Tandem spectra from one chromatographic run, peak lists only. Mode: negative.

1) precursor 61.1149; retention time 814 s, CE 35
60.9919(100.00)

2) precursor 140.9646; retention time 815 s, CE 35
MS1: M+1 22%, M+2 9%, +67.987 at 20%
75.9934(2.39) 74.9926(100.00) 63.9614(3.47)

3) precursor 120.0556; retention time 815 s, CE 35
120.0557(100.00) 93.0334(2.51) 79.0289(2.59) 65.0134(2.43)

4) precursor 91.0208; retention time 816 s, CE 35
91.0209(16.50) 74.9896(100.00) 59.9661(12.37) 53.8964(5.75) 50.0024(28.13)

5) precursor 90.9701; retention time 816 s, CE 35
90.9702(100.00) 83.0357(0.69) 80.8807(0.79) 74.9897(11.09) 67.9903(0.72) 64.0182(0.84) 59.9662(1.18) 50.0024(3.66)

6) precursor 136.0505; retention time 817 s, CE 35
136.0505(100.00) 133.9848(27.88) 118.0400(32.60) 109.0395(28.91) 106.0399(20.64) 102.0934(20.42) 96.0318(24.89) 95.0237(27.00) 94.0398(24.57) 94.0286(23.00) 93.0444(26.54) 76.9901(37.65) 67.0289(23.39) 64.9691(20.94) 63.9612(32.92) 56.0073(22.08)

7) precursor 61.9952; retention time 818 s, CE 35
61.9952(28.91) 61.9872(100.00)

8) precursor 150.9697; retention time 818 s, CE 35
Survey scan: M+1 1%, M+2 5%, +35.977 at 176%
150.9697(14.40) 80.9640(3.22) 76.9902(2.14) 71.0127(100.00)

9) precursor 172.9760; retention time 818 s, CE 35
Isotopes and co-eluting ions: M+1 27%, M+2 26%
172.9762(82.86) 154.9590(5.28) 154.9467(16.27) 146.0350(4.01) 133.9844(3.18) 132.9834(100.00) 132.0559(7.53) 119.0241(2.11) 91.0291(4.23) 90.9702(15.26) 74.9926(50.59) 65.0133(2.33)

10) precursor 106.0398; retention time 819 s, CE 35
106.0399(100.00) 79.0289(0.94) 65.0133(13.85) 64.0181(10.88) 59.9954(1.43)

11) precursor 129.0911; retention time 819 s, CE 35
129.0911(100.00) 106.0166(24.96) 80.9159(24.55) 74.1050(24.58) 74.0450(22.50) 74.0048(22.89) 70.9122(24.82) 68.0635(20.21) 67.9446(20.62) 65.0135(24.76)

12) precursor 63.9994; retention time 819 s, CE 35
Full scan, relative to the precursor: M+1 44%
63.9995(100.00) 60.9919(3.28)

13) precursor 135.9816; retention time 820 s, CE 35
135.9818(100.00) 133.9841(9.32) 118.0402(5.75) 109.0396(9.06) 101.0698(3.84) 96.0317(10.38) 95.0241(4.54) 73.9142(3.91) 68.0326(4.92) 67.0099(3.76) 65.0133(4.40) 64.9691(5.00)

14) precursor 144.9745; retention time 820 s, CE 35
124.1569(5.55) 118.0400(100.00) 79.9562(9.84) 77.0133(10.02) 67.9411(8.51) 62.0720(5.68)

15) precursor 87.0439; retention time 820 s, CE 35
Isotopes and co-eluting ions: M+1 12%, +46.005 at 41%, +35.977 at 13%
87.0440(100.00) 80.8390(3.51) 76.4347(2.87) 74.0422(3.30) 73.7844(3.00) 70.8757(2.94) 70.8279(3.19) 67.4842(2.90) 61.8346(3.07)

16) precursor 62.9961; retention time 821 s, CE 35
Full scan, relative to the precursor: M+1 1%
62.9962(100.00)

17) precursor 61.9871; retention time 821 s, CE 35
61.9952(28.37) 61.9872(100.00)

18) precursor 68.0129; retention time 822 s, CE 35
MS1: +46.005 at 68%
68.0130(100.00) 65.9973(3.88) 50.0025(36.30)

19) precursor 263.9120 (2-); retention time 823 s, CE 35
513.1243(9.17) 461.6845(10.71) 439.9142(9.06) 320.4417(9.20) 280.6543(9.72) 272.9172(31.91) 263.9135(15.47) 260.4270(22.18) 259.9268(47.95) 259.4283(25.81) 251.4227(34.06) 250.9225(93.80) 250.9102(31.74) 250.4353(9.33) 246.9375(21.89) 238.4328(34.50) 237.9326(98.10) 237.9206(16.65) 237.4215(15.27) 229.4268(13.18) 228.9270(27.17) 225.4434(36.62) 224.9426(100.00) 219.1423(39.11) 216.4373(15.23) 215.9375(70.41) 203.4481(9.39) 202.9474(25.49) 192.8120(9.05) 142.5123(10.18) 109.3539(9.71) 78.1016(8.95) 78.0755(12.09) 74.9924(9.88) 74.5888(9.95) 65.7357(11.53)

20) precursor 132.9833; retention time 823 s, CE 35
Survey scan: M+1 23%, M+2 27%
132.9834(100.00) 93.0003(1.60) 74.9926(8.64) 65.0133(0.56)

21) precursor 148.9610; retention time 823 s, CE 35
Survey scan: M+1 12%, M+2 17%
148.9610(100.00) 106.0400(1.18) 90.9702(1.37) 90.9325(1.31) 75.9934(1.51) 74.9926(58.84)

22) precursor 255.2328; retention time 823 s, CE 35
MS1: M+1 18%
255.2330(100.00) 250.9401(1.35) 242.9226(0.94) 241.9348(1.45) 241.9227(1.10) 229.9440(1.23) 229.9324(0.52) 228.9444(0.98) 228.9333(0.96) 219.0510(1.94) 215.9433(0.63) 208.9473(0.98) 207.9484(1.46) 194.9586(1.15) 74.9926(1.71)

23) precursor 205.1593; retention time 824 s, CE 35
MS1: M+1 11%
205.1596(100.00) 189.1280(0.60) 74.9926(1.00)

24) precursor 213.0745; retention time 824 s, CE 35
213.0783(100.00) 157.0155(1.82) 156.0118(1.47) 149.1157(11.98) 148.1125(1.49) 147.1001(7.28) 146.0966(0.68) 142.0044(4.70) 141.0008(3.11) 137.0466(1.74) 136.0429(2.83) 134.0275(0.57) 94.0369(0.63) 93.0528(3.37) 92.0495(2.64) 65.9685(1.61) 64.9691(19.91) 63.9613(10.03)

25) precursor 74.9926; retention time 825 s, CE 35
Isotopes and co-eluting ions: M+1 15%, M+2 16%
74.9926(100.00)

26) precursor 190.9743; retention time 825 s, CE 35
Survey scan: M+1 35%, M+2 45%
190.9743(100.00) 172.9636(0.67) 164.9387(4.36) 152.9657(2.08) 150.9584(1.14) 132.9834(1.62) 90.9702(1.82) 74.9926(0.74) 71.0126(1.38)

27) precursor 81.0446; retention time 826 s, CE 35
81.0446(100.00) 78.9578(1.64) 73.9012(0.91) 65.0133(18.60) 64.0181(4.88)

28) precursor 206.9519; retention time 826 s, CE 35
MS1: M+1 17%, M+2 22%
206.9520(100.00) 188.9412(0.76) 132.9834(7.59) 126.9040(0.76) 74.9926(0.82)

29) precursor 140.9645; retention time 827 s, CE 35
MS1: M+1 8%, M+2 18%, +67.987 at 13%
140.9648(2.33) 74.9926(100.00) 63.9612(5.52)

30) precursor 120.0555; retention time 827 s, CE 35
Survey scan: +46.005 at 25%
120.0557(100.00) 93.0334(2.26) 80.0078(2.39) 61.9872(4.46) 61.0557(2.17)

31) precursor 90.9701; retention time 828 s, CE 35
90.9702(100.00) 86.0787(0.67) 74.9896(11.00) 69.0904(0.68) 57.0726(0.75) 50.0025(3.27)

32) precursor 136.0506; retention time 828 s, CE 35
136.0506(100.00) 133.9842(25.34) 118.0400(33.89) 109.0397(23.75) 106.0400(22.74) 96.0318(16.08) 91.0248(15.98) 81.0446(19.37) 76.9229(16.31) 74.0701(14.76) 74.0003(18.32) 73.9635(15.13) 67.9310(16.40) 67.0289(27.87) 65.0133(13.84) 63.9612(25.92)

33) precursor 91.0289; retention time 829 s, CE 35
91.0290(100.00) 75.9611(5.55) 74.9896(56.39) 64.0180(5.35) 59.9661(7.27) 50.0025(22.07)

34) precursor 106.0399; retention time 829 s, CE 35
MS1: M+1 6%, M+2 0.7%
106.0400(100.00) 79.0291(0.78) 65.0134(14.14) 64.0181(10.41) 59.9954(1.08)

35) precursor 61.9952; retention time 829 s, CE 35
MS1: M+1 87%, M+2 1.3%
61.9952(28.71) 61.9872(100.00)

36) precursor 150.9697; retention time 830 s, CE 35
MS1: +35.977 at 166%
150.9697(14.58) 80.9640(3.70) 76.9902(7.23) 71.0126(100.00)

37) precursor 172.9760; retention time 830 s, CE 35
172.9761(91.94) 154.9588(4.87) 154.9465(18.35) 146.0714(2.04) 146.0349(6.43) 133.9841(3.31) 132.9833(100.00) 132.0557(8.39) 131.0351(2.19) 119.0238(2.67) 105.0446(2.47) 91.0289(3.60) 90.9701(14.50) 74.9926(49.68) 67.0290(2.91) 65.0133(3.49)

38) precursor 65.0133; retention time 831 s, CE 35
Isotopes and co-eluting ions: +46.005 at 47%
65.0133(100.00) 61.9856(0.53)

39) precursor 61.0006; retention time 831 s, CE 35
60.9919(100.00)

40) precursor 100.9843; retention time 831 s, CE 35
98.9125(13.32) 93.9206(12.70) 79.8913(12.04) 77.9046(13.24) 74.9926(100.00) 71.1017(16.87) 71.0778(13.90) 61.0548(15.65) 60.9919(26.93) 58.0286(50.26) 57.0334(31.94) 56.9946(72.94)

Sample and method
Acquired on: Q Exactive
Method: HILIC negative mode DDA
Material: standard mix of compounds in water
Run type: standard
Run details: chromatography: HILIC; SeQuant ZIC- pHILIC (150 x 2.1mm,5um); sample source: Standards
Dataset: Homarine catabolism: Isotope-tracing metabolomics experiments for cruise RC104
